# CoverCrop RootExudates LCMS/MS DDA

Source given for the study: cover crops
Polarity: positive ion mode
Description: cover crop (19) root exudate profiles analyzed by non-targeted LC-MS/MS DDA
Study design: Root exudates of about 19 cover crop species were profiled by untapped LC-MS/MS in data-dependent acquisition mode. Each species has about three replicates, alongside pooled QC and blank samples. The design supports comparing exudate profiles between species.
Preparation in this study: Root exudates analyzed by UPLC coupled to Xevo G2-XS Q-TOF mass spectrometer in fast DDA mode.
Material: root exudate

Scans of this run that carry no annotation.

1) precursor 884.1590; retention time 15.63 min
+++ (50-100%): m/z 884.159
++ (10-50%): m/z 864.530
+ (0-10%): m/z 81.077, 263.204, 653.961, 827.548, 845.585, 321.281, 794.524, 448.301, 574.478, 823.545, 733.481, 563.384, 631.489, 324.303, 679.483, 530.479, 545.351, 855.589

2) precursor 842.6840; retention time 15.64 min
+++ (50-100%): m/z 842.686
+ (0-10%): m/z 467.308, 695.464, 124.088, 579.699, 698.683, 189.012, 269.076, 759.536, 803.549, 806.663

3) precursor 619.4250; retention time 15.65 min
+++ (50-100%): m/z 365.106, 451.285
++ (10-50%): m/z 362.344, 317.033

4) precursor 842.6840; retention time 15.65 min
+++ (50-100%): m/z 842.684
+ (0-10%): m/z 465.119, 712.367, 338.951, 547.016, 615.285, 691.183, 781.707, 795.312

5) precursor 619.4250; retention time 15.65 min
+++ (50-100%): m/z 301.078, 229.078
++ (10-50%): m/z 574.317, 221.138

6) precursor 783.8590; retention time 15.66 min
+++ (50-100%): m/z 142.937, 750.818, 656.772, 369.371, 748.551, 732.016, 722.452
++ (10-50%): m/z 616.342, 186.122

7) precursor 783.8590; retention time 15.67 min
+++ (50-100%): m/z 783.867
+ (0-10%): m/z 669.958, 771.222, 742.515, 613.872, 311.319, 692.204, 96.085, 722.537, 741.504, 510.028

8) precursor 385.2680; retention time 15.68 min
+++ (50-100%): m/z 155.032, 205.044, 224.051, 325.145, 215.035, 217.099, 147.995, 165.051, 351.300

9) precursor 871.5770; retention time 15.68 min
+++ (50-100%): m/z 871.567
++ (10-50%): m/z 690.062, 472.986
+ (0-10%): m/z 634.924, 491.352, 562.377, 704.379, 857.231, 429.376, 533.225, 736.080

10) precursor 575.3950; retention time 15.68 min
+++ (50-100%): m/z 275.086
++ (10-50%): m/z 548.249, 496.996, 307.130, 497.116, 257.046, 392.991, 519.325, 191.924, 494.527, 173.017, 360.234, 406.102, 170.092, 567.229

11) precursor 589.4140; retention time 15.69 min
+++ (50-100%): m/z 453.057
++ (10-50%): m/z 226.958, 456.275, 335.089, 531.329, 160.036, 192.940

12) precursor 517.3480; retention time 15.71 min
+++ (50-100%): m/z 517.342
++ (10-50%): m/z 107.090, 412.965, 192.963, 279.190, 275.116, 218.050

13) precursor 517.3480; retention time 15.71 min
+++ (50-100%): m/z 151.097, 403.281, 326.968, 458.066, 332.923, 501.189

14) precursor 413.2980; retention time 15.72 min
+++ (50-100%): m/z 413.293
++ (10-50%): m/z 395.190, 221.120, 285.107, 287.201, 275.161, 326.960, 236.926, 343.043, 367.222, 251.086

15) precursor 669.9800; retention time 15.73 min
+++ (50-100%): m/z 430.143, 222.930, 423.158, 217.951
++ (10-50%): m/z 381.806, 623.296, 271.053, 312.021, 123.112, 297.220, 429.987, 629.539, 470.937, 315.121, 380.748, 539.661

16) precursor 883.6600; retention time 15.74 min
+++ (50-100%): m/z 883.652
++ (10-50%): m/z 496.333, 737.557, 592.045, 644.560
+ (0-10%): m/z 175.125, 572.392, 663.287, 207.096, 836.991, 503.314, 728.523, 851.578, 293.195, 447.287, 458.440, 862.306, 321.244, 466.309, 655.476, 562.037, 703.339

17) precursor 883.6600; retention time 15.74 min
+++ (50-100%): m/z 883.661
++ (10-50%): m/z 706.749, 784.543
+ (0-10%): m/z 851.555, 848.148, 115.078, 603.515, 763.897, 150.112, 758.021, 768.181, 799.077, 87.045, 251.196, 438.284, 622.414, 186.123, 301.699, 737.492, 724.441, 796.550, 255.943, 389.228, 526.930, 664.907, 331.151, 815.697

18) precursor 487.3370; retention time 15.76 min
+++ (50-100%): m/z 250.914, 357.128, 317.894, 447.260, 107.962, 471.547, 485.339

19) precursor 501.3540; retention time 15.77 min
+++ (50-100%): m/z 295.177, 319.188, 135.079, 239.038, 331.179
++ (10-50%): m/z 300.151, 235.037, 284.070, 420.959, 161.022, 195.002, 445.247, 295.160

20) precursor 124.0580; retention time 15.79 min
+++ (50-100%): m/z 83.059
++ (10-50%): m/z 109.054, 66.042, 81.056, 95.066
+ (0-10%): m/z 81.063, 108.063

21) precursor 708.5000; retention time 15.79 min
+++ (50-100%): m/z 663.450
++ (10-50%): m/z 607.398, 608.393, 607.368
+ (0-10%): m/z 664.469, 470.178, 335.090, 692.441, 474.918, 496.277, 617.477, 663.299, 664.442, 552.318, 509.215, 551.330, 662.449

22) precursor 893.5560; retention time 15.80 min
+++ (50-100%): m/z 893.560
++ (10-50%): m/z 615.251, 615.287
+ (0-10%): m/z 564.466, 273.187, 233.160, 539.242, 846.044

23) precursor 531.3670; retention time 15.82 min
+++ (50-100%): m/z 359.237, 529.331, 349.186, 175.031, 226.947, 288.116, 305.152, 398.653, 502.495, 175.946, 217.043, 297.730, 390.133, 98.987, 316.882, 504.314

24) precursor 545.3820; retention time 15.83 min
+++ (50-100%): m/z 89.056, 335.245
++ (10-50%): m/z 233.022, 285.078, 500.271, 419.992, 203.025, 221.166, 270.141, 358.030, 501.286

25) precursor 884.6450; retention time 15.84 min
+++ (50-100%): m/z 884.651
++ (10-50%): m/z 834.373, 768.677, 448.299, 231.146, 490.224, 670.947, 258.003, 547.531, 783.473, 793.539, 802.992, 854.764

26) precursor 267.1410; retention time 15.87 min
+++ (50-100%): m/z 98.984
++ (10-50%): m/z 227.142, 238.160
+ (0-10%): m/z 237.145, 80.973, 152.148, 186.006, 226.156

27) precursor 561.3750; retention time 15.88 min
+++ (50-100%): m/z 324.944, 195.136, 347.166, 413.158
++ (10-50%): m/z 266.940, 503.186, 151.071, 480.930, 478.957, 543.050

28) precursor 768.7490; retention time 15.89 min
+++ (50-100%): m/z 404.012, 453.061, 321.059, 323.069, 600.324, 468.374, 684.933

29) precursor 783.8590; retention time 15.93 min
+++ (50-100%): m/z 783.858
+ (0-10%): m/z 575.497, 240.865, 752.628, 770.907, 442.900, 496.328, 305.865, 626.986, 700.906, 724.669, 744.007, 669.039, 365.103, 517.097, 579.742, 721.059

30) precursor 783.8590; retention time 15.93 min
+++ (50-100%): m/z 259.919, 766.783, 380.251, 698.905, 719.381
++ (10-50%): m/z 218.981, 442.882, 525.329, 365.340, 469.450, 525.972, 569.163, 670.181

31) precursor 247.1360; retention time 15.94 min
+++ (50-100%): m/z 124.086
++ (10-50%): m/z 124.094, 148.092, 148.083
+ (0-10%): m/z 77.048, 125.097, 201.047, 107.058, 196.097, 72.051, 136.089, 205.111, 83.055, 141.011, 122.075, 242.158, 207.037, 219.064, 125.086

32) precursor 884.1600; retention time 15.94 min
+++ (50-100%): m/z 884.153
++ (10-50%): m/z 408.279, 816.049, 272.183
+ (0-10%): m/z 853.591, 833.201, 399.344, 429.276, 115.072, 281.184, 428.282, 622.462, 704.679, 282.187, 796.558, 822.755

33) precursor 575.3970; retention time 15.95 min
+++ (50-100%): m/z 500.444, 531.362, 195.126, 361.014
++ (10-50%): m/z 195.119, 419.296, 529.193, 89.057, 125.125, 360.987, 267.053, 405.213

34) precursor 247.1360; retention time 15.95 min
+++ (50-100%): m/z 124.091, 124.083
++ (10-50%): m/z 125.089, 148.084
+ (0-10%): m/z 107.056, 149.094, 165.109, 148.097, 141.009, 166.120, 207.041, 191.004, 83.087, 140.998, 142.008, 190.155, 177.145

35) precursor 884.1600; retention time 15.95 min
+++ (50-100%): m/z 884.150
++ (10-50%): m/z 389.277, 234.185, 334.023, 365.117
+ (0-10%): m/z 634.333, 790.775, 842.963, 783.855, 843.093, 547.499, 349.068, 826.647, 879.570, 421.129, 749.086, 868.870

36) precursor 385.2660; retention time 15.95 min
+++ (50-100%): m/z 322.939, 95.089
++ (10-50%): m/z 175.033, 165.162, 345.010, 273.066, 251.160, 183.124, 307.192, 324.354, 252.130, 149.055

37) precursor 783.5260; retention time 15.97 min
+++ (50-100%): m/z 783.535
+ (0-10%): m/z 702.927, 243.943, 641.947, 177.113, 314.096, 478.307, 743.496, 769.536, 520.927, 203.063, 235.127, 259.120, 742.991, 758.568

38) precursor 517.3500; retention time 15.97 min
+++ (50-100%): m/z 243.131, 178.095, 419.207, 277.109, 289.153, 209.155, 89.064
++ (10-50%): m/z 434.084, 239.053, 170.963, 288.178

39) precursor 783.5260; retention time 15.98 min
+++ (50-100%): m/z 783.519
+ (0-10%): m/z 485.374, 254.989, 525.339, 779.082, 768.751, 115.076, 233.170, 589.940, 157.115, 530.102

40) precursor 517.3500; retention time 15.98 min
+++ (50-100%): m/z 517.350
++ (10-50%): m/z 163.111, 374.982, 330.160, 267.194, 290.127, 347.129, 263.083, 318.954

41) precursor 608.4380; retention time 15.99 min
+++ (50-100%): m/z 608.444
++ (10-50%): m/z 358.260, 564.351, 547.693, 195.007, 336.867, 439.203, 584.023

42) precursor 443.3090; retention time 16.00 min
+++ (50-100%): m/z 402.017, 276.119, 199.081, 312.874, 403.117, 130.064, 90.974, 370.965, 261.095, 273.138, 362.046, 393.991
++ (10-50%): m/z 273.070, 353.179

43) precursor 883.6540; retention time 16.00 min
+++ (50-100%): m/z 883.644
++ (10-50%): m/z 843.326, 737.528, 467.306, 701.475, 165.094, 777.986, 867.746, 200.953, 347.238, 416.010, 820.904
+ (0-10%): m/z 546.396, 612.416, 646.862, 853.581, 362.964, 389.261, 554.370

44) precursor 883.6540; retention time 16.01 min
+++ (50-100%): m/z 883.641, 883.667
++ (10-50%): m/z 458.170, 552.774, 771.877
+ (0-10%): m/z 761.633, 787.005, 711.757, 159.070, 397.220, 808.653

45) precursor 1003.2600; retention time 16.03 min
+++ (50-100%): m/z 1003.246
+ (0-10%): m/z 426.172, 637.398, 715.121, 521.130, 963.765, 147.063, 617.098, 786.897, 908.598, 520.153, 953.993

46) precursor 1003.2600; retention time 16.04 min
+++ (50-100%): m/z 373.104, 823.644, 859.669, 783.888, 572.529, 920.921, 523.135, 796.427, 662.872, 456.058, 822.006, 982.113

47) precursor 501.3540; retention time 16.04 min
+++ (50-100%): m/z 295.181
++ (10-50%): m/z 215.149, 218.123, 379.832
+ (0-10%): m/z 119.079, 294.176

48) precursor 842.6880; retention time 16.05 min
+++ (50-100%): m/z 842.699
+ (0-10%): m/z 580.369, 831.788, 467.044, 634.536, 675.332, 760.891, 807.544, 826.633

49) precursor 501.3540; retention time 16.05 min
+++ (50-100%): m/z 219.016, 273.153, 295.174, 457.279, 287.174, 295.183, 143.086, 277.169, 358.079, 418.991, 401.203

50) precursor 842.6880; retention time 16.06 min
+++ (50-100%): m/z 842.690
++ (10-50%): m/z 827.048
+ (0-10%): m/z 263.103, 349.266, 375.112, 801.274, 586.442, 377.733, 807.472, 327.179

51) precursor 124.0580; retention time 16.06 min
+++ (50-100%): m/z 107.061, 83.059
++ (10-50%): m/z 107.070, 94.063, 109.072, 109.052
